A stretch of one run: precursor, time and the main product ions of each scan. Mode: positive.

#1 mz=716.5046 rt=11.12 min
strong (>30%): 117.0951 175.1362 395.2527 409.2685 424.2730 438.2899 447.2942 453.2948 467.3106 477.3044 482.3157 505.3335 511.3347 563.3752 621.4177 651.4290 679.4594 709.4699

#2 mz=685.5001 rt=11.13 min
strong (>30%): 117.0956 175.1357 380.2489 389.2520 409.2671 438.2893 447.2943 467.3104 496.3325 505.3353 525.3505 563.3766 621.4186 679.4590 682.1315 682.4638 682.8007
medium (5-30%): 438.7915

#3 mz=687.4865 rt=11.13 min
strong (>30%): 117.0947 175.1361 380.2474 389.2518 409.2689 438.2901 438.7928 447.2935 467.3108 467.8119 496.3295 505.3354 525.3517 563.3760 621.4195 667.4554 667.7914 679.4603

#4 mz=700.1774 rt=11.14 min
strong (>30%): 117.0957 175.1366 389.2535 402.2621 409.2699 431.2837 433.2785 447.2964 460.3048 467.3139 489.3250 491.3210 505.3373 563.3790 607.4059 621.4200 665.4495 679.4611

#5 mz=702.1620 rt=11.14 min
strong (>30%): 117.0958 373.2409 389.2538 402.2623 409.2704 431.2830 433.2800 438.2910 447.2960 460.3045 467.3121 489.3243 505.3371 518.3446 607.4042 621.4193 665.4481 679.4633

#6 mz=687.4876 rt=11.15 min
strong (>30%): 117.0957 175.1366 380.2476 389.2539 409.2693 409.7723 438.2912 438.7939 447.2960 467.3134 467.8126 496.3328 505.3362 525.3541 563.3780 621.4211 679.4623 680.4640

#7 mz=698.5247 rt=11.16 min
strong (>30%): 117.0955 389.2535 409.2713 431.2831 433.2798 438.2915 447.2956 460.3043 467.3119 489.3242 491.3193 496.3324 505.3381 563.3764 607.4052 621.4196 665.4456 679.4600

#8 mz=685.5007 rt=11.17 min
strong (>30%): 117.0962 175.1375 380.2498 389.2545 409.2708 438.2915 438.7948 447.2964 467.3120 467.8152 496.3336 496.8335 505.3377 525.3561 563.3799 621.4211 679.4638 680.4683

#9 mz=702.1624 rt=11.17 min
strong (>30%): 702.1524
medium (5-30%): 117.0962 402.2629 409.2714 431.2850 433.2804 438.2929 447.2974 460.3056 467.3141 489.3248 491.3221 496.3343 505.3387 621.4230 679.4650
weak (<5%): 375.2386 389.2540

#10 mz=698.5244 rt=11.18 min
strong (>30%): 117.0957 389.2549 402.2636 409.2713 431.2848 433.2803 438.2918 447.2972 460.3048 467.3140 489.3242 491.3230 505.3388 563.3801 607.4061 621.4222 665.4474 679.4652

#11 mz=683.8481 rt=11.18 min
strong (>30%): 117.0959 175.1374 233.1786 380.2496 389.2550 409.2711 438.2931 438.7938 447.2964 467.3135 496.3335 496.8354 505.3381 525.3540 563.3793 621.4217 679.4647 680.4665

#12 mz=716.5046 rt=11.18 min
strong (>30%): 716.4940
medium (5-30%): 453.2985 467.3146 482.3186 679.4657 709.4774 714.2375 714.4871 714.7443
weak (<5%): 117.0963 175.1379 389.2558 409.2721 424.2751 438.2943 447.2959 511.3398 621.4219

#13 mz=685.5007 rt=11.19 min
strong (>30%): 117.0956 175.1373 233.1790 380.2502 389.2543 409.2703 438.2924 438.7936 447.2960 467.3122 467.8157 496.3338 505.3372 525.3549 563.3786 621.4221 679.4633 680.4667

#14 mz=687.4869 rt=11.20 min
strong (>30%): 117.0958 175.1372 380.2497 389.2542 409.2706 438.2924 438.7929 447.2962 467.3131 467.8151 496.3340 496.8345 505.3376 525.3547 563.3797 621.4205 679.4632 680.4666

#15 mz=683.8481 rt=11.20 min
strong (>30%): 117.0959 175.1375 380.2507 389.2539 409.2708 438.2921 438.7936 447.2964 467.3120 467.8135 496.3340 496.8353 505.3376 525.3548 554.3763 563.3799 621.4214 679.4641

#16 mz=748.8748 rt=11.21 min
strong (>30%): 99.0863 117.0958 157.1272 175.1372 233.1784 389.2523 405.2508 409.2693 417.2679 438.2909 447.2961 475.3095 504.3304 505.3386 563.3801 679.4653 695.4544 737.5056

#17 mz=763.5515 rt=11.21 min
strong (>30%): 117.0954 157.1264 175.1373 233.1782 389.2528 409.2720 410.2607 439.2821 447.2965 468.3001 497.3256 505.3372 526.3472 555.3681 563.3774 621.4218 679.4651 737.5065

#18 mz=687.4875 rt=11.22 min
strong (>30%): 117.0953 380.2487 389.2524 409.2691 409.7707 438.2894 438.7918 447.2942 467.3102 467.8128 496.3319 496.8331 505.3356 525.3517 563.3771 621.4197 679.4600 680.4634

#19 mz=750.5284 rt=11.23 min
strong (>30%): 117.0950 157.1261 389.2516 409.2672 417.2661 446.2885 447.2941 467.3099 475.3064 504.3263 505.3353 533.3491 562.3718 563.3754 621.4188 679.4618 695.4559 737.5012

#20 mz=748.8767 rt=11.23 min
strong (>30%): 99.0853 117.0961 157.1263 175.1364 233.1783 389.2529 417.2646 438.2914 446.2877 447.2940 467.3102 475.3079 505.3340 533.3505 563.3784 621.4173 679.4601 737.5015

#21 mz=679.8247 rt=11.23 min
strong (>30%): 115.0797 117.0954 175.1371 233.1782 371.2426 380.2485 389.2531 409.2687 438.2909 447.2941 467.3116 496.3319 505.3358 563.3769 621.4187
medium (5-30%): 157.1255 186.1273 525.3525

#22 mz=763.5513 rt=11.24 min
strong (>30%): 99.0848 117.0952 175.1365 233.1777 409.2685 438.2910 439.2799 447.2939 467.3077 497.3215 505.3348 526.3425 555.3661 563.3761 621.4223 679.4617 737.5033 739.4828

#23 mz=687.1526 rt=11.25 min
strong (>30%): 117.0953 175.1362 380.2476 389.2524 409.2688 438.2891 438.7909 447.2935 467.3103 467.8117 496.3313 496.8343 505.3353 525.3521 563.3764 621.4179 679.4597 680.4636

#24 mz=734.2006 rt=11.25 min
strong (>30%): 117.0950 175.1367 389.2511 395.2546 419.2624 424.2758 438.2893 447.2931 453.2949 482.3167 505.3319 563.3768 621.4186 651.4281 679.4625 686.8069 687.1401 709.4694

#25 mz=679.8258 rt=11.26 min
strong (>30%): 117.0953 157.1254 175.1365 233.1770 380.2473 389.2520 409.2696 438.2897 447.2939 467.3100 496.3295 505.3341 525.3516 563.3768 621.4197
medium (5-30%): 115.0797 186.1281 371.2434

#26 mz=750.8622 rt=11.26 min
strong (>30%): 117.0954 175.1370 389.2542 409.2680 417.2671 446.2879 447.2924 467.3105 475.3064 496.3321 504.3290 505.3342 533.3469 562.3697 563.3757 621.4179 679.4612 737.5027

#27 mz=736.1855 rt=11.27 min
strong (>30%): 117.0955 175.1361 361.2214 389.2525 419.2616 424.2733 438.2903 447.2943 453.2926 467.3112 482.3174 482.8187 496.3334 511.3356 563.3765 621.4194 679.4599 709.4719

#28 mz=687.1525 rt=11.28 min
strong (>30%): 117.0955 175.1364 380.2480 389.2527 409.2692 438.2900 438.7915 447.2943 467.3108 467.8124 496.3319 496.8333 505.3357 525.3521 563.3771 621.4188 679.4602 680.4648

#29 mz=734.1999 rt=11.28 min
strong (>30%): 117.0954 175.1369 419.2630 424.2749 438.2903 447.2940 453.2970 467.3098 477.3051 482.3142 505.3346 511.3365 621.4183 651.4286 679.4602 687.1386 687.4720 709.4742

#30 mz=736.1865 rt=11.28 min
strong (>30%): 117.0949 175.1367 395.2523 409.2678 419.2633 424.2747 438.2895 447.2955 453.2950 467.3115 482.3163 496.3324 505.3351 511.3381 525.3534 540.3585 621.4185 679.4577

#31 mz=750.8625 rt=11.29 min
strong (>30%): 117.0954 175.1365 389.2552 409.2714 417.2673 438.2902 446.2867 447.2939 467.3109 475.3090 504.3277 505.3352 533.3495 562.3706 563.3768 621.4189 679.4611 737.5010

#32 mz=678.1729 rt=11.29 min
strong (>30%): 117.0954 175.1376 233.1772 380.2488 389.2539 409.2684 438.2896 447.2950 467.3113 496.3334 505.3354 525.3525 563.3752 621.4197 674.7006 674.9514 675.2012 675.4520

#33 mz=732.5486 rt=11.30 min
strong (>30%): 117.0948 175.1364 395.2533 409.2692 419.2625 424.2735 438.2904 447.2928 453.2937 467.3102 477.3036 482.3159 496.3322 511.3378 621.4198 651.4273 679.4615 709.4714

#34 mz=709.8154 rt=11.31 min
strong (>30%): 686.8038 687.1391 687.4736 687.8063 706.4850 706.8204
medium (5-30%): 688.1431 706.1506 707.1533 707.4780 707.7218 707.9679
weak (<5%): 467.3064 688.4722 708.2199

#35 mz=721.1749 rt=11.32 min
strong (>30%): 117.0952 175.1366 389.2515 402.2581 431.2820 433.2779 438.2895 447.2918 460.3033 467.3127 489.3221 496.3277 505.3362 518.3445 621.4193 679.4587 701.4807 701.8167

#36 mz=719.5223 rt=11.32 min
strong (>30%): 117.0953 175.1380 233.1771 389.2522 409.2690 431.2811 433.2780 438.2899 447.2952 460.3017 489.3259 505.3324 518.3483 549.3599 679.4626 716.1514 716.4890 716.8221

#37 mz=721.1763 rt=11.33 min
strong (>30%): 99.0860 117.0954 175.1369 380.2489 402.2635 409.2697 431.2829 433.2815 438.2907 447.2947 460.3056 467.3118 489.3228 496.3327 518.3452 547.3680 665.4447 679.4609

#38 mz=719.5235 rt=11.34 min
strong (>30%): 117.0951 389.2531 402.2631 409.2689 431.2835 433.2794 438.2900 447.2942 460.3022 467.3097 489.3229 491.3242 505.3367 563.3782 621.4222 665.4466 679.4599 716.4913

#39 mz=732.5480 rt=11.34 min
strong (>30%): 117.0957 175.1371 389.2543 395.2547 409.2693 419.2627 424.2746 438.2907 447.2963 453.2957 467.3120 482.3160 496.3351 505.3357 511.3387 540.3599 679.4618 709.4719

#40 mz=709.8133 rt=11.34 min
strong (>30%): 686.8062 687.1395 687.4757 706.1509 706.4862 706.8202 707.1556
medium (5-30%): 687.8100 688.1447 707.4866 707.7218 707.9682
weak (<5%): 117.0970 525.3491 705.8108 707.8218

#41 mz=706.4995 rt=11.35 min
strong (>30%): 686.8046 687.1389 687.4753
medium (5-30%): 117.0946 380.2496 389.2494 409.2694 438.2912 447.2949 467.3135 505.3358 563.3778 621.4167 679.4617 687.8093 703.2241 703.4777 703.7290

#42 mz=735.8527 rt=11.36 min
strong (>30%): 117.0956 175.1364 389.2514 409.2684 419.2621 424.2753 438.2892 447.2947 453.2957 467.3102 477.3045 482.3171 496.3314 505.3376 511.3364 540.3580 621.4190 679.4620

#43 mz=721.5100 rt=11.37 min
strong (>30%): 117.0951 389.2521 402.2601 409.2702 431.2827 433.2791 438.2899 447.2950 460.3028 467.3102 489.3234 496.3321 505.3352 518.3466 563.3758 621.4186 665.4451 679.4612

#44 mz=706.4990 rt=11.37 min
strong (>30%): 117.0952 389.2529 409.2698 438.2901 447.2952 467.3116 496.3311 505.3369 563.3780 621.4194 679.4602 686.8056 687.1388 687.4749 703.4777
medium (5-30%): 380.2482 687.8093 703.2277

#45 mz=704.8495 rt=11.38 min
strong (>30%): 117.0950 438.2914 447.2960 467.3102 505.3352 679.4623 686.8068 687.1398 701.4796 701.8147 702.1499 702.4841 703.2259
medium (5-30%): 380.2493 389.2527 409.2700 563.3779 621.4177

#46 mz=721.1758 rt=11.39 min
strong (>30%): 117.0947 389.2520 402.2615 409.2676 431.2805 433.2769 438.2888 447.2938 460.3007 467.3108 489.3223 496.3286 505.3357 518.3427 563.3755 621.4161 665.4449 679.4594

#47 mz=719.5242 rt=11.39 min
strong (>30%): 117.0949 175.1362 402.2597 431.2797 433.2780 438.2885 447.2932 460.3032 467.3109 489.3221 491.3193 496.3311 505.3347 563.3751 607.4022 621.4186 665.4431 679.4590

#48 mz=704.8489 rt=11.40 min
strong (>30%): 117.0950 175.1363 389.2525 409.2689 438.2885 447.2943 467.3092 496.3307 505.3349 525.3507 563.3733 621.4163 679.4586 686.8032 701.4759 701.8138 702.1456 703.2228

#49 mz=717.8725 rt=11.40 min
strong (>30%): 117.0953 175.1368 380.2460 389.2514 402.2597 409.2675 431.2817 433.2783 438.2879 447.2936 460.3019 467.3094 489.3217 496.3312 505.3349 563.3765 621.4180 679.4589

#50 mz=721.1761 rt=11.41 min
strong (>30%): 117.0950 409.2683 431.2798 433.2773 438.2892 447.2925 460.3032 467.3105 489.3213 491.3188 496.3314 505.3345 518.3439 563.3763 607.4021 621.4173 665.4452 679.4590

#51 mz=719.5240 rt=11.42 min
strong (>30%): 117.0950 175.1362 389.2520 402.2612 409.2687 431.2814 433.2791 438.2882 447.2933 460.3023 467.3111 489.3237 491.3187 505.3348 549.3613 563.3768 621.4176 679.4592

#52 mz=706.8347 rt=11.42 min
strong (>30%): 117.0950 380.2472 389.2535 409.2691 409.7692 438.2888 438.7915 447.2934 467.3108 467.8128 496.3311 496.8319 505.3367 525.3516 563.3765 621.4175 679.4601 687.1391

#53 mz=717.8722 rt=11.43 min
strong (>30%): 117.0953 389.2537 402.2605 409.2682 431.2805 433.2796 438.2892 447.2943 460.3025 467.3111 489.3226 491.3194 496.3294 505.3361 518.3447 563.3770 621.4183 679.4580

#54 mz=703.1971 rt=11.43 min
strong (>30%): 117.0956 175.1355 380.2480 389.2526 409.2691 438.2904 438.7915 447.2936 467.3105 467.8120 496.3314 496.8318 505.3354 525.3524 563.3765 621.4183 679.4589 701.4802

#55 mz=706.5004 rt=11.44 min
strong (>30%): 117.0951 175.1359 380.2477 389.2509 409.2670 438.2888 438.7913 447.2921 467.3083 467.8114 496.3315 496.8323 505.3340 525.3499 554.3718 563.3745 621.4172 679.4581

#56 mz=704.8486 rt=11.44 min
strong (>30%): 117.0953 175.1357 233.1770 380.2481 389.2514 409.2681 438.2884 438.7904 447.2924 467.3085 467.8101 496.3303 505.3334 525.3502 554.3725 563.3755 621.4180 679.4586

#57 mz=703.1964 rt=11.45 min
strong (>30%): 117.0948 175.1356 186.1274 380.2468 389.2520 409.2672 438.2883 438.7907 447.2932 467.3088 467.8099 496.3305 505.3347 525.3510 554.3710 563.3745 621.4177 679.4592

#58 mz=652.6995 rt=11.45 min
strong (>30%): 99.0855 117.0958 175.1365 374.2305 395.2550 403.2509 431.2801 438.2901 446.2898 467.3100 468.3032 482.3182 489.3196 505.3379 518.3471 554.3688 577.3719 598.3991

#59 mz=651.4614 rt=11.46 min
strong (>30%): 117.0940 157.1259 175.1377 438.2882 447.2880 460.2976 475.3027 519.3371 525.3505 533.3431 537.3228 563.3610 648.4225 648.4547 648.7784 648.9274 649.1790 649.4244

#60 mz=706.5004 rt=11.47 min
strong (>30%): 117.0952 175.1363 351.2279 380.2485 389.2523 409.2687 438.2895 438.7913 447.2941 467.3105 467.8119 496.3312 496.8342 505.3353 525.3516 563.3771 621.4185 679.4604

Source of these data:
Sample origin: Mus musculus
Instrument: impact
Material: feces
Treatment: uninfected control
Method: LC-MS C18 positive ESI, maXis Impact
Time: day 24 post-infection
Infection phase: post
Latitude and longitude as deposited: 32.84 N, 117.26 W
Health: healthy
Extract: 50% methanol
Tags: Chagas, fecal, Trypanosoma cruzi
MassIVE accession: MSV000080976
